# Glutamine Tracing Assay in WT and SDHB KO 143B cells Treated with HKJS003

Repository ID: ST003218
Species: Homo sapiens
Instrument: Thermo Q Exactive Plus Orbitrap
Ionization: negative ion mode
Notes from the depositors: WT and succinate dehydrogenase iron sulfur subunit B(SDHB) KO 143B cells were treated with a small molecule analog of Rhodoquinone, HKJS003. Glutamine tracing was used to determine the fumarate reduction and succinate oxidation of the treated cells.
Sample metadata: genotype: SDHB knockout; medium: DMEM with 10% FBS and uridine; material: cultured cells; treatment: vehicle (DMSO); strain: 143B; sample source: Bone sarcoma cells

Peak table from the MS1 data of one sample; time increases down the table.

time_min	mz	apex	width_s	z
3.65	229.084	1.0e5	6	-
3.65	226.073	1.0e5	6	-
3.65	251.105	1.0e5	6	-
3.65	115.029	1.0e5	23	-
3.65	240.089	9.8e4	6	-
3.65	218.068	9.7e4	22	-
3.65	180.077	9.6e4	7	-
3.65	185.046	9.6e4	26	-
3.65	252.101	9.5e4	6	-
3.65	106.036	9.5e4	13	-
3.65	176.057	9.5e4	33	-
3.65	158.054	9.2e4	32	-
3.65	108.032	9.1e4	26	-
3.65	197.083	9.0e4	13	-
3.65	227.104	9.0e4	7	-
3.65	170.046	8.9e4	25	-
3.65	172.051	8.7e4	26	-
3.65	149.035	8.7e4	31	-
3.65	144.019	8.6e4	17	-
3.65	190.062	8.5e4	17	-
3.65	217.073	8.4e4	25	-
3.65	223.074	8.4e4	7	-
3.65	147.055	8.2e4	19	-
3.65	244.084	8.2e4	5	-
3.65	132.039	8.1e4	25	-
3.65	92.032	8.0e4	31	-
3.65	197.057	7.9e4	6	-
3.65	230.068	7.9e4	6	-
3.65	219.088	7.9e4	23	-
3.65	131.043	7.8e4	32	-
3.65	212.057	7.7e4	25	-
3.65	267.100	7.5e4	7	-
3.65	215.093	7.5e4	32	-
3.65	257.116	7.3e4	6	-
3.65	119.043	7.2e4	7	-
3.65	266.116	7.1e4	6	-
3.65	269.116	7.1e4	6	-
3.65	253.085	7.0e4	6	-
3.65	149.054	6.9e4	33	-
3.65	227.068	6.8e4	4	-
3.65	239.068	6.6e4	4	-
3.65	282.111	6.4e4	6	-
3.65	215.057	6.3e4	6	-
3.65	249.090	6.2e4	5	-
3.65	264.100	6.2e4	9	-
3.65	160.070	6.2e4	26	-
3.65	220.084	6.2e4	4	-
3.65	231.100	6.1e4	3	-
3.65	174.041	5.8e4	6	-
3.65	187.081	5.7e4	16	-
3.65	178.073	5.6e4	6	-
3.65	141.066	5.5e4	74	-
3.65	253.121	5.5e4	6	-
3.65	234.100	5.5e4	6	-
3.65	199.098	5.4e4	13	-
3.65	229.073	5.3e4	4	-
3.65	281.116	5.3e4	4	-
3.65	214.109	5.3e4	6	-
3.65	278.116	5.3e4	6	-
3.65	294.111	5.2e4	4	-
3.65	268.095	5.2e4	6	-
3.65	231.089	5.2e4	4	-
3.65	226.109	5.0e4	35	-
3.68	806.593	7.3e4	7	-
3.68	93.044	6.9e4	25	-
3.68	137.071	6.7e4	12	-
3.68	187.073	6.3e4	19	-
3.70	248.997	7.4e4	10	-
3.70	206.046	5.4e4	20	-
3.73	170.996	6.6e4	77	-
3.75	169.086	5.8e4	48	-
3.77	117.019	1.7e5	6	-
3.77	137.046	9.5e4	6	-
3.77	79.029	8.7e4	19	-
3.77	189.041	8.7e4	6	-
3.77	84.019	8.5e4	7	-
3.77	124.059	8.0e4	15	-
3.77	154.061	7.9e4	33	-
3.77	136.014	7.0e4	17	-
3.77	72.992	6.4e4	25	-
3.77	92.013	5.5e4	7	-
3.77	220.084	5.4e4	4	-
3.77	151.070	5.3e4	31	-
3.80	122.966	8.3e4	73	-
3.82	87.044	3.1e5	362	-
3.85	191.082	1.9e5	22	-
3.87	150.055	2.7e5	16	-
3.89	100.998	1.2e5	19	-
3.89	138.055	6.0e4	20	-
3.89	79.029	5.4e4	9	-
3.89	91.039	5.0e4	32	-
3.92	122.024	1.6e5	26	-
3.92	166.050	1.1e5	19	-
3.92	204.066	5.5e4	13	-
3.92	169.122	5.3e4	48	-
3.92	131.083	5.1e4	10	-
3.94	76.003	3.6e5	12	-
3.94	76.987	1.5e5	12	-
3.94	218.068	6.5e4	26	-
3.94	109.003	6.4e4	17	-
